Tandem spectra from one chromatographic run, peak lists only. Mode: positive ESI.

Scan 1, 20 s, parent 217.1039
m/e;Intensity
127.1139;0.08
140.0415;0.07
143.9984;0.15
148.0142;0.07
151.0072;0.04
159.9773;0.07
161.9866;0.06
169.9245;0.05
170.0627;0.03
173.9873;0.05
183.0162;0.08
189.0411;0.09
201.1192;0.04
217.1030;1.00

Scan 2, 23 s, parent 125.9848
m/e;Intensity
84.9596;1.00
99.0008;0.07
100.0242;0.03
102.9713;0.31
107.9245;0.08
124.0151;0.06
125.9854;0.10

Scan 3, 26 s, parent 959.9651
m/e;Intensity
199.0832;0.10
303.7917;0.11
308.9464;0.09
416.9112;0.10
466.8538;0.09
517.6569;0.05
518.8195;0.06
597.6918;0.08
606.6978;0.08
642.6546;0.05
648.6516;0.06
660.8211;0.10
674.3951;0.08
683.8784;0.08
747.3522;0.06
764.9652;0.06
787.9055;0.10
789.9986;0.05
801.6758;0.11
811.7534;0.05
822.1711;0.09
843.1835;0.06
921.9985;0.11
923.4182;0.08
928.4827;0.05
957.7933;0.06
958.0211;0.10
959.9668;1.00

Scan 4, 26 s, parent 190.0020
m/e;Intensity
91.9549;0.05
101.0036;0.12
125.9870;0.71
143.9970;1.00
144.9576;0.10
149.9515;0.09
159.0261;0.15
159.9695;0.06
160.9708;0.11
162.0007;0.28
163.0276;0.09
165.9831;0.10
166.0074;0.16
166.9832;0.08
167.9653;0.10
176.9800;0.11
177.9866;0.09
182.9986;0.10

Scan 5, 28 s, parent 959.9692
m/e;Intensity
331.0186;0.05
344.0960;0.05
347.2153;0.03
349.4247;0.06
390.9820;0.05
468.5582;0.04
472.4255;0.08
545.9617;0.03
583.6713;0.05
608.1459;0.06
644.4207;0.04
669.6711;0.06
674.7002;0.04
677.8259;0.05
678.9500;0.03
696.7634;0.04
702.9655;0.05
713.9543;0.04
725.2399;0.05
729.3295;0.04
753.9327;0.07
761.0974;0.04
767.4766;0.05
784.6730;0.02
816.2898;0.05
818.6151;0.04
831.1465;0.06
870.7626;0.06
885.9199;0.03
894.9981;0.03
922.9971;0.04
943.8851;0.03
957.7892;0.03
957.9905;0.05
959.9628;1.00

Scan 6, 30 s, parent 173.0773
m/e;Intensity
84.9615;0.21
86.9626;0.06
102.9674;0.05
109.1035;0.03
120.9845;0.05
125.9850;0.16
131.9233;0.03
132.0003;0.08
140.9419;0.04
143.9958;0.04
148.9998;0.05
150.0077;0.06
156.9660;0.06
161.9979;0.07
173.0777;1.00

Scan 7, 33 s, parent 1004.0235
m/e;Intensity
389.1130;0.06
459.5233;0.07
509.5013;0.12
530.7690;0.04
640.5870;0.03
669.7573;0.04
718.3898;0.05
735.2822;0.04
737.6621;0.06
787.6105;0.06
789.1847;0.09
796.6852;0.10
807.6415;0.08
815.6985;0.05
863.2155;0.06
922.9925;0.07
942.6110;0.07
943.7851;0.04
943.9837;1.00
944.9909;0.26

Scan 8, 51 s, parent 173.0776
m/e;Intensity
84.9583;0.40
111.9862;0.07
126.9887;0.07
132.9599;0.08
143.9955;0.22
145.0019;0.05
150.0124;0.06
154.9595;0.04
173.0776;1.00

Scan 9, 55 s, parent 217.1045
m/e;Intensity
84.9620;0.08
116.9317;0.08
133.9213;0.07
140.0343;0.08
149.0018;0.08
176.9864;0.08
184.9392;0.09
186.9332;0.05
193.0005;0.14
195.0179;0.11
207.1824;0.11
213.0172;0.07
217.1041;1.00

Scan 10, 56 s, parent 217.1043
m/e;Intensity
131.0000;0.10
144.0012;0.12
148.9634;0.08
177.0036;0.09
192.9840;0.08
195.0077;0.07
199.0044;0.10
211.0130;0.20
212.9866;0.06
217.1062;1.00

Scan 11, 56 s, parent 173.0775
m/e;Intensity
84.9603;0.06
85.9438;0.08
112.9430;0.05
125.9855;0.11
130.9612;0.06
131.9356;0.04
142.9841;0.10
143.9906;0.18
145.9869;0.06
148.9823;0.10
149.9379;0.07
155.9713;0.08
161.9984;0.06
173.0789;1.00

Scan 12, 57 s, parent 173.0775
m/e;Intensity
84.9560;0.23
85.0628;0.08
88.9511;0.05
102.9692;0.06
104.9752;0.07
130.0604;0.08
131.9236;0.07
132.0040;0.08
134.0161;0.11
143.9977;0.24
145.0019;0.07
150.0152;0.23
162.0079;0.12
165.0095;0.09
173.0787;1.00

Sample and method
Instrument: maXis
Run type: blank
Data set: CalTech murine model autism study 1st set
